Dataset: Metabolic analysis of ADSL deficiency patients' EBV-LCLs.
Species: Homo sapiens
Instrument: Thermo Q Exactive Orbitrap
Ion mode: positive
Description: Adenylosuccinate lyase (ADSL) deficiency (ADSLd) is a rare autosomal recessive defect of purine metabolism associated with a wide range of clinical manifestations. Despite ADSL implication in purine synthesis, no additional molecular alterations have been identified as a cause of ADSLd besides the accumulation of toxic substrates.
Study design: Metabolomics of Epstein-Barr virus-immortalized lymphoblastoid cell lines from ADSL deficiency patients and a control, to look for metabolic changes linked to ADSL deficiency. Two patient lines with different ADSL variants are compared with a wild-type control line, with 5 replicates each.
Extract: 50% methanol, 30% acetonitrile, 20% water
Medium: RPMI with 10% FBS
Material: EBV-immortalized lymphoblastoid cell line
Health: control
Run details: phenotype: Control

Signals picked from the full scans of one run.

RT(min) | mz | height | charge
0.30 | 98.984 | 2.9e5 | -
0.45 | 98.984 | 2.8e5 | -
0.53 | 212.085 | 1.3e5 | -
0.53 | 101.067 | 8.8e4 | -
0.57 | 98.984 | 3.1e5 | -
0.57 | 139.050 | 1.4e5 | -
0.68 | 98.984 | 3.0e5 | -
0.79 | 98.984 | 2.4e5 | -
0.95 | 98.984 | 2.5e5 | -
1.02 | 235.913 | 1.7e5 | -
1.04 | 103.955 | 1.1e5 | -
1.08 | 173.081 | 8.1e4 | -
1.12 | 141.114 | 8.9e5 | -
1.12 | 139.050 | 1.3e5 | -
1.14 | 233.915 | 2.1e5 | -
1.14 | 145.986 | 1.7e5 | -
1.17 | 342.202 | 9.9e4 | -
1.19 | 212.085 | 1.3e5 | -
1.21 | 339.289 | 2.0e5 | -
1.23 | 840.573 | 1.1e6 | 1
1.23 | 816.575 | 5.8e5 | -
1.23 | 812.542 | 4.2e5 | 1
1.23 | 577.519 | 2.8e5 | -
1.25 | 814.560 | 8.4e5 | 1
1.25 | 788.541 | 8.3e5 | 1
1.25 | 627.534 | 5.9e5 | -
1.25 | 762.530 | 5.6e5 | 1
1.25 | 880.590 | 4.4e5 | 1
1.25 | 488.326 | 3.6e5 | -
1.25 | 767.026 | 2.7e5 | -
1.25 | 678.972 | 2.0e5 | -
1.25 | 336.311 | 1.9e5 | -
1.27 | 778.572 | 1.0e6 | 1
1.27 | 460.294 | 4.3e5 | -
1.27 | 765.525 | 3.9e5 | -
1.27 | 842.660 | 3.1e5 | -
1.27 | 532.351 | 3.1e5 | -
1.27 | 878.573 | 2.5e5 | -
1.27 | 684.203 | 2.5e5 | -
1.27 | 576.377 | 2.4e5 | -
1.27 | 620.404 | 2.3e5 | -
1.27 | 548.347 | 2.2e5 | -
1.27 | 425.365 | 2.0e5 | -
1.29 | 860.616 | 1.1e6 | -
1.29 | 536.166 | 9.2e5 | 1
1.29 | 663.453 | 8.1e5 | -
1.29 | 781.556 | 7.2e5 | -
1.29 | 858.601 | 6.8e5 | 1
1.29 | 664.459 | 6.1e5 | -
1.29 | 824.614 | 5.8e5 | 1
1.29 | 763.493 | 5.6e5 | 2
1.29 | 538.520 | 4.1e5 | -
1.29 | 720.469 | 3.6e5 | -
1.29 | 787.526 | 3.5e5 | -
1.29 | 742.573 | 3.4e5 | -
1.29 | 722.501 | 3.3e5 | -
1.29 | 504.320 | 3.2e5 | -
1.29 | 728.558 | 3.2e5 | -
1.29 | 690.507 | 3.0e5 | -
1.29 | 730.573 | 2.9e5 | -
1.29 | 733.484 | 2.7e5 | -
1.29 | 824.650 | 2.6e5 | -
1.29 | 807.515 | 2.5e5 | -
1.29 | 681.458 | 2.2e5 | -
1.31 | 87.400 | 1.2e6 | -
1.31 | 818.606 | 9.9e5 | 1
1.31 | 772.620 | 9.6e5 | 1
1.31 | 862.631 | 9.4e5 | 1
1.31 | 720.588 | 8.6e5 | -
1.31 | 87.398 | 8.3e5 | -
1.31 | 822.599 | 6.8e5 | 1
1.31 | 822.635 | 6.7e5 | -
1.31 | 820.584 | 6.4e5 | -
1.31 | 87.624 | 6.4e5 | -
1.31 | 601.403 | 5.9e5 | 2
1.31 | 716.522 | 5.9e5 | 1
1.31 | 645.429 | 5.4e5 | -
1.31 | 864.645 | 5.3e5 | -
1.31 | 742.537 | 5.3e5 | 1
1.31 | 87.511 | 5.2e5 | -
1.31 | 764.599 | 5.1e5 | -
1.31 | 738.431 | 4.8e5 | -
1.31 | 496.348 | 4.8e5 | -
1.31 | 84.285 | 4.7e5 | -
1.31 | 650.376 | 4.5e5 | 1
1.31 | 518.300 | 4.5e5 | -
1.31 | 598.453 | 4.3e5 | -
1.31 | 778.537 | 4.2e5 | 1
1.31 | 744.509 | 4.1e5 | 2
1.31 | 87.509 | 4.1e5 | -
1.31 | 740.521 | 3.9e5 | -
1.31 | 700.572 | 3.9e5 | -
1.31 | 656.457 | 3.2e5 | -
1.31 | 623.918 | 3.2e5 | -
1.31 | 496.421 | 2.9e5 | -
1.31 | 755.494 | 2.8e5 | -
1.31 | 87.733 | 1.5e5 | -
1.31 | 90.290 | 1.3e5 | -
1.31 | 83.062 | 1.2e5 | -
1.33 | 565.375 | 1.1e6 | 2
1.33 | 543.362 | 1.0e6 | 2
1.33 | 697.453 | 1.0e6 | 2
1.33 | 702.502 | 7.7e5 | 1
1.33 | 764.523 | 7.2e5 | -
1.33 | 741.478 | 6.7e5 | 2
1.33 | 364.269 | 6.3e5 | -
1.33 | 562.325 | 6.3e5 | -
1.33 | 579.390 | 6.0e5 | -
1.33 | 702.541 | 5.9e5 | -
1.33 | 450.379 | 5.8e5 | -
1.33 | 408.295 | 5.5e5 | -
1.33 | 184.073 | 5.4e5 | -
1.33 | 494.405 | 5.2e5 | -
1.33 | 190.050 | 5.1e5 | -
1.33 | 700.484 | 4.9e5 | -
1.33 | 826.630 | 4.8e5 | 1
1.33 | 417.284 | 4.7e5 | -
1.33 | 590.426 | 4.5e5 | -
1.33 | 803.633 | 4.2e5 | -
1.33 | 856.583 | 3.9e5 | -
1.33 | 785.502 | 3.7e5 | -
1.33 | 540.374 | 3.7e5 | -
1.33 | 711.468 | 3.3e5 | -
1.33 | 752.518 | 3.3e5 | -
1.33 | 81.506 | 3.1e5 | -
1.33 | 556.441 | 2.8e5 | -
1.33 | 87.735 | 2.7e5 | -
1.33 | 659.445 | 2.7e5 | -
1.33 | 81.504 | 2.1e5 | -
1.33 | 90.066 | 1.8e5 | -
1.35 | 716.558 | 1.1e6 | 1
1.35 | 259.154 | 9.7e5 | -
1.35 | 658.473 | 9.2e5 | -
1.35 | 719.467 | 9.1e5 | 2
1.35 | 770.604 | 8.2e5 | 1
1.35 | 797.587 | 8.1e5 | -
1.35 | 742.492 | 7.9e5 | 1
1.35 | 305.159 | 7.2e5 | -
1.35 | 502.374 | 6.7e5 | -
1.35 | 406.353 | 6.5e5 | -
1.35 | 861.619 | 6.4e5 | -
1.35 | 413.266 | 6.3e5 | -
1.35 | 698.468 | 6.2e5 | 1
1.35 | 606.349 | 5.8e5 | 1
1.35 | 576.410 | 5.8e5 | -
1.35 | 689.455 | 5.7e5 | -
1.35 | 521.349 | 5.3e5 | 2
1.35 | 841.649 | 5.0e5 | -
1.35 | 327.141 | 4.9e5 | -
1.35 | 634.450 | 4.7e5 | -
1.35 | 667.443 | 4.7e5 | 2
1.35 | 620.437 | 4.4e5 | -
1.35 | 755.539 | 4.2e5 | -
1.35 | 468.390 | 4.0e5 | -
1.35 | 654.439 | 3.9e5 | -
1.35 | 403.233 | 3.6e5 | -
1.35 | 729.589 | 3.5e5 | -
1.35 | 538.431 | 3.3e5 | -
1.35 | 557.377 | 3.3e5 | -
1.35 | 760.676 | 3.2e5 | -
1.35 | 738.542 | 3.2e5 | -
1.35 | 714.540 | 2.7e5 | -
1.35 | 811.051 | 2.6e5 | -
1.35 | 781.592 | 2.2e5 | -
1.35 | 87.176 | 1.9e5 | -
1.35 | 87.175 | 1.3e5 | -
1.35 | 90.065 | 1.3e5 | -
1.38 | 392.265 | 1.2e6 | -
1.38 | 570.421 | 1.1e6 | 1
1.38 | 84.619 | 9.4e5 | -
1.38 | 614.447 | 8.7e5 | 1
1.38 | 728.521 | 8.5e5 | 1
1.38 | 510.400 | 7.8e5 | -
1.38 | 81.394 | 7.6e5 | -
1.38 | 760.512 | 7.2e5 | -
1.38 | 731.606 | 6.9e5 | -
1.38 | 81.393 | 5.5e5 | -
1.38 | 546.401 | 5.1e5 | -
1.38 | 776.582 | 4.8e5 | -
1.38 | 610.417 | 4.6e5 | -
1.38 | 464.286 | 4.5e5 | -
1.38 | 255.232 | 4.5e5 | -
1.38 | 185.081 | 4.4e5 | -
1.38 | 566.391 | 4.0e5 | -
1.38 | 866.660 | 3.4e5 | -
1.38 | 865.649 | 3.4e5 | -
1.38 | 512.416 | 3.4e5 | -
1.38 | 392.300 | 3.3e5 | -
1.38 | 828.646 | 3.1e5 | -
1.38 | 84.283 | 3.0e5 | -
1.38 | 81.618 | 3.0e5 | -
1.38 | 78.174 | 2.9e5 | -
1.38 | 190.145 | 2.8e5 | -
1.38 | 764.557 | 2.6e5 | -
1.38 | 716.478 | 2.0e5 | -
1.38 | 78.173 | 1.9e5 | -
1.38 | 78.502 | 1.9e5 | -
1.40 | 434.312 | 9.1e5 | -
1.40 | 370.355 | 8.5e5 | -
1.40 | 802.628 | 7.7e5 | -
1.40 | 692.557 | 7.5e5 | 1
1.40 | 458.348 | 7.4e5 | -
1.40 | 690.542 | 7.0e5 | 1
1.40 | 786.522 | 6.3e5 | -
1.40 | 452.322 | 5.9e5 | -
1.40 | 414.321 | 5.8e5 | -
1.40 | 444.332 | 5.5e5 | -
1.40 | 760.642 | 5.3e5 | -
1.40 | 664.527 | 5.0e5 | -
1.40 | 377.289 | 4.9e5 | -
1.40 | 488.358 | 4.7e5 | -
1.40 | 721.593 | 4.7e5 | -
1.40 | 678.474 | 4.5e5 | -
1.40 | 804.552 | 4.4e5 | -
1.40 | 140.011 | 4.0e5 | -
1.40 | 623.416 | 4.0e5 | -
1.40 | 421.317 | 3.9e5 | -
1.40 | 554.426 | 3.9e5 | -
1.40 | 436.327 | 3.3e5 | -
1.40 | 726.502 | 3.0e5 | -
1.40 | 78.504 | 2.9e5 | -
1.40 | 686.506 | 2.8e5 | -
1.40 | 87.622 | 2.8e5 | -
1.40 | 717.590 | 2.5e5 | -
1.40 | 84.730 | 2.2e5 | -
1.42 | 333.263 | 1.1e6 | -
1.42 | 692.522 | 7.0e5 | -
1.42 | 754.536 | 7.0e5 | -
1.42 | 716.436 | 6.3e5 | 2
1.42 | 532.384 | 5.5e5 | -
1.42 | 689.559 | 4.3e5 | -
1.42 | 98.984 | 4.0e5 | -
1.42 | 811.666 | 4.0e5 | -
1.42 | 476.323 | 3.8e5 | -
1.42 | 817.647 | 3.6e5 | -
1.42 | 378.213 | 3.6e5 | -
1.42 | 346.259 | 3.5e5 | -
1.42 | 499.336 | 3.4e5 | -
1.42 | 748.614 | 3.2e5 | -
1.42 | 311.185 | 2.9e5 | -
1.42 | 432.238 | 2.8e5 | -
1.44 | 267.123 | 1.0e6 | -
1.44 | 285.133 | 1.0e6 | -
1.44 | 694.423 | 1.0e6 | 2
1.44 | 387.180 | 6.5e5 | -
1.44 | 267.172 | 6.3e5 | -
1.44 | 255.159 | 4.8e5 | -
1.44 | 738.448 | 4.7e5 | -
1.44 | 407.302 | 4.1e5 | -
1.44 | 358.222 | 3.9e5 | -
1.44 | 400.306 | 3.6e5 | -
1.46 | 740.463 | 7.0e5 | -
1.46 | 243.183 | 6.2e5 | -
1.46 | 482.324 | 5.1e5 | -
1.46 | 272.186 | 4.8e5 | -
1.46 | 784.491 | 4.1e5 | -
1.46 | 428.301 | 3.6e5 | -
1.46 | 253.180 | 3.1e5 | -
1.46 | 306.191 | 2.9e5 | -
1.46 | 355.246 | 2.7e5 | -
1.48 | 404.207 | 1.2e6 | -
1.48 | 736.432 | 9.8e5 | 1
1.48 | 318.191 | 6.9e5 | -
1.48 | 316.212 | 6.8e5 | -
1.48 | 421.259 | 6.8e5 | -
1.48 | 377.233 | 6.1e5 | -
1.48 | 401.262 | 5.4e5 | -
1.48 | 334.186 | 5.1e5 | -
1.48 | 780.459 | 5.1e5 | -
1.48 | 508.376 | 4.8e5 | -
1.48 | 97.065 | 3.7e5 | -
1.48 | 209.154 | 3.6e5 | -
1.48 | 316.176 | 3.6e5 | -
1.48 | 357.236 | 3.6e5 | -
1.48 | 288.181 | 3.6e5 | -
1.48 | 695.426 | 3.4e5 | -
1.48 | 382.244 | 3.3e5 | -
1.48 | 137.096 | 2.9e5 | -
1.48 | 380.228 | 2.8e5 | -
1.48 | 886.521 | 2.5e5 | -
1.50 | 434.339 | 7.1e5 | -
1.50 | 357.088 | 6.9e5 | -
1.50 | 399.246 | 5.9e5 | -
1.50 | 211.133 | 5.6e5 | -
1.50 | 525.307 | 5.1e5 | -
1.50 | 480.344 | 5.0e5 | -
1.50 | 274.165 | 5.0e5 | -
1.50 | 111.080 | 4.2e5 | -
1.50 | 547.320 | 3.9e5 | -
1.50 | 320.207 | 3.6e5 | -
1.50 | 267.159 | 3.6e5 | -
1.50 | 192.138 | 3.5e5 | -
1.50 | 569.333 | 3.4e5 | -
1.50 | 392.228 | 3.3e5 | -
1.50 | 436.355 | 3.1e5 | -
1.50 | 607.874 | 3.0e5 | -
1.50 | 251.164 | 2.6e5 | -
1.50 | 470.260 | 2.2e5 | -
1.52 | 207.159 | 8.4e5 | -
1.52 | 123.081 | 6.2e5 | -
1.52 | 459.267 | 5.2e5 | -
1.52 | 466.329 | 4.7e5 | -
1.52 | 338.217 | 4.7e5 | -
1.52 | 842.494 | 4.4e5 | -
1.52 | 481.280 | 4.2e5 | -
1.52 | 503.294 | 4.0e5 | -
1.52 | 437.254 | 3.0e5 | -
1.52 | 125.096 | 2.9e5 | -
1.52 | 239.128 | 2.8e5 | -
1.52 | 101.060 | 2.3e5 | -
1.54 | 226.180 | 7.8e5 | -
1.54 | 386.239 | 7.7e5 | -
1.54 | 754.443 | 6.9e5 | -
1.54 | 228.196 | 5.7e5 | -
1.54 | 798.468 | 5.5e5 | -
1.54 | 169.086 | 4.0e5 | -
1.54 | 348.202 | 3.6e5 | -
1.54 | 153.091 | 3.5e5 | -
1.54 | 260.149 | 3.2e5 | -
1.54 | 246.116 | 3.1e5 | -
1.54 | 197.117 | 3.1e5 | -
1.54 | 227.128 | 2.8e5 | -
1.54 | 141.091 | 2.5e5 | -
1.57 | 710.417 | 9.4e5 | 1
1.57 | 408.251 | 9.3e5 | -
1.57 | 290.160 | 8.8e5 | -
1.57 | 336.202 | 6.4e5 | -
1.57 | 371.327 | 6.2e5 | -
1.57 | 324.202 | 6.2e5 | -
1.57 | 278.160 | 4.9e5 | -
1.57 | 415.254 | 4.1e5 | -
1.57 | 304.176 | 3.8e5 | -
1.57 | 262.165 | 3.8e5 | -
1.57 | 155.107 | 3.3e5 | -
1.57 | 494.325 | 2.5e5 | -
1.57 | 179.107 | 2.0e5 | -
1.59 | 371.227 | 1.1e6 | -
1.59 | 666.391 | 9.6e5 | 1
1.59 | 179.128 | 7.9e5 | -
1.59 | 193.144 | 7.3e5 | -
1.59 | 532.296 | 5.4e5 | -
1.59 | 172.133 | 4.9e5 | -
1.59 | 180.102 | 4.8e5 | -
1.59 | 109.101 | 4.2e5 | -
1.59 | 292.175 | 3.7e5 | -
1.61 | 183.102 | 6.5e5 | -
1.61 | 352.197 | 3.4e5 | -
1.61 | 151.123 | 3.3e5 | -
1.61 | 272.258 | 2.7e5 | -
1.61 | 313.176 | 2.6e5 | -
1.63 | 360.223 | 9.6e5 | -
1.63 | 342.212 | 9.0e5 | -
1.63 | 444.244 | 7.8e5 | -
1.63 | 404.249 | 6.3e5 | -
1.63 | 488.270 | 6.0e5 | -
1.63 | 122.096 | 5.7e5 | -
1.63 | 486.255 | 5.2e5 | -
1.63 | 167.107 | 4.6e5 | -
1.63 | 426.233 | 3.7e5 | -
1.63 | 261.121 | 3.3e5 | -
1.63 | 218.139 | 2.9e5 | -
1.63 | 791.564 | 2.8e5 | -
1.63 | 156.138 | 2.7e5 | -
1.63 | 171.102 | 2.5e5 | -
1.63 | 200.128 | 2.4e5 | -
1.65 | 186.113 | 1.2e6 | -
1.65 | 188.128 | 1.1e6 | -
1.65 | 231.124 | 9.9e5 | -
1.65 | 254.160 | 9.8e5 | -
1.65 | 133.086 | 9.8e5 | -
1.65 | 356.191 | 9.4e5 | -
1.65 | 367.208 | 9.3e5 | -
1.65 | 400.218 | 9.2e5 | -
1.65 | 252.144 | 8.2e5 | -
1.65 | 152.071 | 7.7e5 | -
1.65 | 177.112 | 7.4e5 | -
1.65 | 231.084 | 7.2e5 | -
1.65 | 272.170 | 6.8e5 | -
1.65 | 174.113 | 6.7e5 | -
1.65 | 264.144 | 6.3e5 | -
1.65 | 312.165 | 6.3e5 | -
1.65 | 225.135 | 6.1e5 | -
1.65 | 323.182 | 6.0e5 | -
1.65 | 208.118 | 5.3e5 | -
1.65 | 228.123 | 5.2e5 | -
1.65 | 210.111 | 4.1e5 | -
1.65 | 184.133 | 3.8e5 | -
1.65 | 383.215 | 3.8e5 | -
1.65 | 72.044 | 3.2e5 | -
1.65 | 280.176 | 3.2e5 | -
1.65 | 158.081 | 3.0e5 | -
1.65 | 836.543 | 2.5e5 | -
1.65 | 190.098 | 2.3e5 | -
1.65 | 276.144 | 2.1e5 | -
1.65 | 196.097 | 2.1e5 | -
1.67 | 328.160 | 8.3e5 | -
1.67 | 235.118 | 6.8e5 | -
1.67 | 213.113 | 6.4e5 | -
1.67 | 175.097 | 4.3e5 | -
1.67 | 212.082 | 2.9e5 | -
